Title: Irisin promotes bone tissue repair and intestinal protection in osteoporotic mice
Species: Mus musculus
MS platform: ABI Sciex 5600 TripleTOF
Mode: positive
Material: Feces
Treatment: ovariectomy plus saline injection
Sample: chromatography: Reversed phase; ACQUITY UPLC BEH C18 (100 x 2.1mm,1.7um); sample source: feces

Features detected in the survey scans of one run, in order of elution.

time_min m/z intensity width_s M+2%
9.43 101.109 8.5e5 9 -
9.44 395.368 2.6e6 8 -
9.46 385.347 7.1e6 11 -
9.46 367.336 2.5e6 11 -
9.48 100.116 1.8e6 7 -
9.48 112.520 1.1e6 3 -
9.50 386.350 2.2e6 10 -
9.51 110.522 1.0e6 5 -
9.52 591.426 3.3e6 6 -
9.52 370.332 1.2e6 7 -
9.53 156.991 1.7e6 40 -
9.53 131.534 1.5e6 43 -
9.53 567.583 1.1e6 15 -
9.56 100.116 1.9e6 13 -
9.57 99.513 4.4e6 45 -
9.57 111.522 3.4e6 48 -
9.57 100.510 1.6e6 38 -
9.57 112.520 1.3e6 5 -
9.58 113.017 2.3e6 41 -
9.58 91.505 1.3e6 42 -
9.58 284.295 1.0e6 15 -
9.61 485.361 3.0e6 15 -
9.61 112.520 1.3e6 8 -
9.62 101.109 1.2e6 8 -
9.64 139.988 2.1e6 175 -
9.65 245.190 1.1e6 8 -
9.68 808.582 5.2e6 25 -
9.68 184.986 3.2e6 62 -
9.68 782.567 2.3e6 25 -
9.68 832.582 1.9e6 24 -
9.68 186.981 1.3e6 61 -
9.68 834.599 1.3e6 79 -
9.69 401.342 3.9e6 8 -
9.70 438.503 2.7e6 9 -
9.71 90.507 2.9e6 50 -
9.73 396.347 2.2e6 13 -
9.73 112.520 1.1e6 10 -
9.76 445.368 5.2e6 18 7
9.76 354.337 9.3e5 6 -
9.78 307.263 2.2e6 8 -
9.79 100.109 2.5e6 7 -
9.82 110.522 8.5e5 11 -
9.85 101.109 1.2e6 8 -
9.85 140.068 1.0e6 29 -
9.85 833.585 9.9e5 26 -
9.89 270.279 3.7e6 9 -
9.90 317.305 1.6e6 9 -
9.90 685.436 1.3e6 41 -
9.91 112.520 9.3e5 5 -
9.95 100.109 2.6e6 11 -
9.95 298.311 1.1e6 8 -
9.97 540.536 1.1e6 13 -
10.04 136.022 5.1e6 206 -
10.06 102.092 7.3e6 119 -
10.07 284.295 8.4e6 8 -
10.07 343.321 1.6e6 8 -
10.09 663.454 2.1e6 68 -
10.09 350.342 1.0e6 4 -
10.09 85.048 9.7e5 92 -
10.09 116.107 8.7e5 195 -
10.10 83.061 2.9e6 3 -
10.10 409.332 2.4e6 6 -
10.10 113.071 1.8e6 3 -
10.10 535.271 8.5e5 8 -
10.13 88.076 4.3e6 72 -
10.16 369.352 1.9e6 11 -
10.16 151.075 1.1e6 15 -
10.20 577.350 2.8e6 6 -
10.20 555.368 2.3e6 6 -
10.20 425.342 1.5e6 6 -
10.20 432.360 1.2e6 11 -
10.20 310.311 1.2e6 9 -
10.23 383.352 1.3e6 7 -
10.26 256.264 7.9e6 14 -
10.26 85.077 6.2e6 189 -
10.26 83.061 5.9e6 3 -
10.26 101.035 2.9e6 3 -
10.26 113.071 2.7e6 3 -
10.26 101.071 2.0e6 4 -
10.26 123.079 1.8e6 3 -
10.27 145.134 9.0e5 180 -
10.29 537.536 1.6e6 47 -
10.32 87.092 4.7e6 51 -
10.35 83.061 5.9e6 4 -
10.35 113.071 4.2e6 2 -
10.35 85.040 4.2e6 4 -
10.35 123.079 2.9e6 5 -
10.35 99.056 2.1e6 6 -
10.35 81.045 1.2e6 4 -
10.35 115.050 1.1e6 11 -
10.37 140.082 3.9e6 4 -
10.37 139.074 1.1e6 3 -
10.39 87.092 4.5e6 9 -
10.40 111.092 7.0e6 155 -
10.40 113.108 3.3e6 187 -
10.40 94.066 1.3e6 196 -
10.40 128.139 1.2e6 13 -
10.42 336.326 1.2e6 9 -
10.44 100.116 3.4e6 19 -
10.45 708.515 9.5e5 51 -
10.46 113.071 4.0e6 3 -
10.46 140.082 2.3e6 8 -
10.46 123.079 2.3e6 8 -
10.46 85.040 2.3e6 5 -
10.46 99.056 1.8e6 6 -
10.46 112.051 9.1e5 6 -
10.47 83.061 6.4e6 4 -
10.47 99.081 6.3e6 14 -
10.47 99.101 5.3e6 6 -
10.47 101.035 4.4e6 2 -
10.47 101.071 2.5e6 3 -
10.47 76.040 2.2e6 4 -
10.47 100.096 1.3e6 9 -
10.48 416.365 1.6e6 11 -
10.48 142.154 1.1e6 32 -
10.51 128.140 1.2e6 6 -
10.52 512.504 9.9e5 22 -
10.53 285.303 1.3e6 13 -
10.54 85.040 2.3e6 5 -
10.56 569.598 1.4e6 17 -
10.57 171.149 4.9e6 211 -
10.58 88.076 3.8e6 21 -
10.59 83.061 6.1e6 3 -
10.59 101.035 5.1e6 3 -
10.59 113.071 4.4e6 3 -
10.59 125.091 3.5e6 3 -
10.59 112.087 1.8e6 4 -
10.59 126.103 1.8e6 4 -
10.59 110.072 1.5e6 4 -
10.62 494.566 1.2e6 11 -
10.63 142.165 8.6e5 17 -
10.64 113.071 3.5e6 3 -
10.64 101.071 3.2e6 3 -
10.64 115.051 1.3e6 3 -
10.64 123.080 1.0e6 6 -
10.65 429.373 3.3e6 7 -
10.65 140.082 1.3e6 3 -
10.65 85.040 1.2e6 3 -
10.66 446.376 8.2e6 11 5
10.66 445.368 6.3e6 11 -
10.66 468.358 4.1e6 6 6
10.66 443.353 1.7e6 6 -
10.66 428.362 1.2e6 11 -
10.67 100.109 3.9e6 23 -
10.67 128.139 1.2e6 19 -
10.69 87.092 5.7e6 23 -
10.69 559.518 2.8e6 13 7
10.69 762.559 2.2e6 54 -
10.69 587.549 2.0e6 13 -
10.69 335.306 1.4e6 6 -
10.69 217.105 1.1e6 104 -
10.69 140.068 9.1e5 9 -
10.72 605.476 2.2e6 7 -
10.72 583.494 9.4e5 8 -
10.73 466.535 8.2e6 18 -
10.75 85.040 3.3e6 4 -
10.75 76.040 1.5e6 4 -
10.75 99.056 1.5e6 4 -
10.77 123.081 9.2e5 4 -
10.80 128.139 1.2e6 9 -
10.82 100.097 8.7e5 5 -
10.83 113.071 8.0e6 3 -
10.83 123.079 5.6e6 3 23
10.83 85.040 3.5e6 7 -
10.83 76.040 3.1e6 3 -
10.83 99.056 3.1e6 3 -
10.83 115.050 2.3e6 3 -
10.83 112.051 2.0e6 4 -
10.83 100.064 1.9e6 8 -
10.83 81.045 1.2e6 6 -
10.85 584.263 1.2e6 10 -
10.88 585.270 2.0e6 9 -
10.90 128.139 1.3e6 12 -
10.91 85.085 3.8e6 95 -
10.91 395.368 9.8e5 11 -
10.92 87.092 4.9e6 4 -
10.93 110.072 1.3e6 16 -
10.95 97.077 1.0e6 10 -
10.95 112.087 1.0e6 9 -
10.98 183.081 2.1e6 18 -
10.98 121.065 9.1e5 21 -
10.99 101.035 5.9e6 7 -
10.99 101.071 3.9e6 8 -
11.00 88.076 3.4e6 16 -
11.00 473.318 1.9e6 6 -
11.00 572.423 1.5e6 6 -
11.03 298.311 2.2e6 8 -
11.04 568.427 6.9e6 9 11
11.04 567.420 2.8e6 9 -
11.04 345.337 2.8e6 9 -
11.05 83.061 8.4e6 6 -
11.05 99.081 8.3e6 8 -
11.05 113.071 7.0e6 6 -
11.05 140.082 4.8e6 4 -
11.05 99.056 4.6e6 4 -
11.05 123.079 4.6e6 5 -
11.05 85.040 4.1e6 5 -
11.05 100.064 3.6e6 3 -
11.05 76.040 3.3e6 8 -
11.05 139.074 2.5e6 3 -
11.05 115.050 2.3e6 7 -
11.05 403.233 2.1e6 109 -
11.05 81.045 2.1e6 4 -
11.05 112.051 2.0e6 9 -
11.05 113.035 1.7e6 12 -
11.05 156.077 1.3e6 3 -
11.05 163.098 9.5e5 4 -
11.05 82.053 8.7e5 4 -
11.07 444.332 1.4e6 54 -
11.07 142.165 1.0e6 11 -
11.07 98.100 8.6e5 8 -
11.09 87.092 5.0e6 9 -
11.09 75.100 2.1e6 80 -
11.09 488.359 2.0e6 43 -
11.09 533.388 8.8e5 33 -
11.10 449.288 1.7e6 50 -
11.10 128.149 1.4e6 111 -
11.11 425.215 3.4e6 26 -
11.11 576.411 2.7e6 46 -
11.11 493.314 2.1e6 30 -
11.11 664.461 1.9e6 112 10
11.11 537.340 1.4e6 33 -
11.11 405.262 1.1e6 50 -
11.13 113.071 7.0e6 3 -
11.13 101.035 5.2e6 2 -
11.13 99.056 3.1e6 3 -
11.13 76.040 3.0e6 2 -
11.13 115.050 2.2e6 3 -
11.13 708.487 1.0e6 25 -
11.17 142.165 9.6e5 24 -
11.18 577.414 9.5e5 29 -
11.19 620.437 2.1e6 37 -
11.21 532.385 2.9e6 47 -
11.21 128.139 1.7e6 17 -
11.22 142.154 1.2e6 20 -
11.22 581.366 9.7e5 37 -
11.22 631.491 9.3e5 9 -
11.24 100.109 4.4e6 9 -
11.24 463.379 2.3e6 12 -
11.25 100.096 1.2e6 23 -
11.26 100.116 3.5e6 9 -
11.26 284.295 3.0e6 16 -
11.28 128.139 1.4e6 16 -
11.28 128.148 1.3e6 4 -
11.28 562.483 1.2e6 11 -
11.29 85.085 4.0e6 13 -
11.29 88.076 3.5e6 10 -
11.29 75.100 2.5e6 27 -
11.29 485.361 1.4e6 13 -
11.30 87.092 5.1e6 15 -
11.31 97.077 1.3e6 4 -
11.31 126.103 9.5e5 5 -
11.32 113.071 6.3e6 3 -
11.32 123.079 5.5e6 5 -
11.32 140.082 5.4e6 3 -
11.32 85.040 4.4e6 6 -
11.32 99.056 3.4e6 3 -
11.32 100.064 2.3e6 3 -
11.32 139.074 2.1e6 2 -
11.32 112.051 1.9e6 4 -
11.32 125.084 1.3e6 6 -
11.32 98.072 1.1e6 157 -
11.34 100.109 3.7e6 6 -
11.36 88.076 3.4e6 5 -
11.36 383.368 2.4e6 15 -
11.38 100.116 3.5e6 4 -
11.41 101.035 5.6e6 3 -
11.41 101.071 3.5e6 8 -
11.42 83.061 6.0e6 4 -
11.42 76.040 2.5e6 11 -
11.42 140.082 2.2e6 4 -
11.42 99.056 2.0e6 4 -
11.42 556.531 1.2e6 35 -
11.44 87.092 5.2e6 6 -
11.44 127.123 2.8e6 187 -
11.45 98.100 8.9e5 8 -
11.48 101.035 6.0e6 6 -
11.49 87.092 5.1e6 6 -
11.51 115.051 2.1e6 5 -
11.52 83.061 8.2e6 3 -
11.52 99.081 7.9e6 6 -
11.52 113.071 6.1e6 3 -
11.52 140.082 5.7e6 2 -
11.52 123.079 5.0e6 4 27
11.52 85.040 3.9e6 3 -
11.52 101.071 3.4e6 6 -
11.52 99.056 2.6e6 3 -
11.52 139.074 2.3e6 3 -
11.52 112.051 1.9e6 4 -
11.52 183.081 1.8e6 6 -
11.52 100.064 1.7e6 4 -
11.52 110.072 1.6e6 3 -
11.52 163.039 1.5e6 6 -
11.52 113.035 1.5e6 6 -
11.52 97.077 1.4e6 3 -
11.52 81.045 1.4e6 3 -
11.52 112.087 1.3e6 3 -
11.52 221.190 1.2e6 6 -
11.52 156.077 1.0e6 4 -
11.57 87.092 5.3e6 11 -
11.61 322.305 1.8e6 154 -
11.61 128.139 1.5e6 15 -
11.61 142.154 1.2e6 21 -
11.63 100.064 2.7e6 4 -
11.65 83.061 6.9e6 5 -
11.65 99.081 6.7e6 3 -
11.65 113.071 5.7e6 4 -
11.65 123.079 4.8e6 4 -
11.65 140.082 4.0e6 4 -
11.65 85.040 3.5e6 4 -
11.65 99.056 3.0e6 4 -
11.65 81.045 1.6e6 4 -
11.65 112.087 1.5e6 3 -
11.65 112.051 1.4e6 6 -
11.65 427.358 1.2e6 13 -
11.65 139.074 1.1e6 4 -
11.66 101.035 5.4e6 4 -
11.66 101.071 3.6e6 5 -
11.66 76.040 3.0e6 6 -
11.66 115.051 2.2e6 5 -
11.66 110.072 1.4e6 8 -
11.66 97.077 1.2e6 5 -
11.67 98.100 8.5e5 19 -
11.69 155.154 2.9e6 184 -
11.69 522.598 1.1e6 20 -
11.70 538.520 1.0e6 37 -
11.71 142.165 1.1e6 18 -
11.75 139.123 9.2e6 9 -
11.75 395.368 2.2e6 21 -
11.76 369.352 2.9e6 35 -
11.76 99.056 2.2e6 2 -
11.77 413.378 1.4e6 13 -
11.78 88.113 3.4e6 163 -
11.78 142.154 1.1e6 11 -
11.78 98.094 8.7e5 8 -
11.79 158.154 1.4e6 209 -
11.80 140.082 2.8e6 3 -
11.80 112.051 1.3e6 6 -
11.80 110.072 1.3e6 4 -
11.80 112.087 9.4e5 4 -
11.80 125.084 8.8e5 3 -
11.81 99.081 6.2e6 11 -
11.81 83.061 5.5e6 3 -
11.81 113.071 4.5e6 3 -
11.81 101.035 4.3e6 4 -
11.81 123.079 3.3e6 8 -
11.81 99.056 2.7e6 3 -
11.81 101.071 2.7e6 4 -
11.81 85.040 2.4e6 3 -
11.81 81.045 1.3e6 6 -
11.83 76.040 2.4e6 5 -
11.83 721.596 1.0e6 37 -
11.84 142.155 2.4e6 7 -
11.84 383.204 1.4e6 186 -
11.86 99.056 1.8e6 3 -
11.86 140.082 1.6e6 3 -
11.91 87.092 5.1e6 8 -
11.91 128.107 2.6e6 191 -
11.91 125.108 1.7e6 194 -
11.92 526.520 1.0e6 60 -
11.94 99.081 6.0e6 3 -
11.94 101.035 5.0e6 3 -
11.94 101.071 2.7e6 3 -
11.94 76.040 2.1e6 7 -
11.94 112.051 1.2e6 3 -
11.94 81.045 1.2e6 3 -
11.95 85.040 3.5e6 3 -
11.95 140.082 3.0e6 2 -
11.95 110.072 1.4e6 4 -
11.95 97.077 1.2e6 4 -
11.95 112.087 9.5e5 3 -
11.97 142.154 1.4e6 11 -
11.98 139.123 9.1e6 14 -
11.98 75.101 2.5e6 26 -
11.98 128.139 1.4e6 12 -
12.01 83.061 5.1e6 3 -
12.01 101.035 3.9e6 3 -
12.01 113.071 3.7e6 3 -
12.01 115.051 1.5e6 3 -
12.05 140.082 1.4e6 5 -
12.06 85.085 3.9e6 5 -
12.07 128.139 1.4e6 20 -
12.08 397.383 5.0e6 20 6
12.11 88.076 3.2e6 5 -
12.14 99.081 7.4e6 8 -
12.14 113.071 4.9e6 3 -
12.14 101.071 2.6e6 9 -
12.14 109.102 1.2e6 8 -
12.14 100.064 9.7e5 7 -
12.15 123.079 3.8e6 9 -
12.15 85.040 3.0e6 3 -
12.15 140.082 2.6e6 5 -
12.15 99.056 1.8e6 6 -
12.15 112.051 1.7e6 6 -
12.15 110.072 1.2e6 6 -
12.15 112.087 8.7e5 6 -
12.15 100.097 8.5e5 6 -
12.18 100.116 4.0e6 15 -
12.20 101.035 4.8e6 10 -
12.20 115.051 1.8e6 10 -
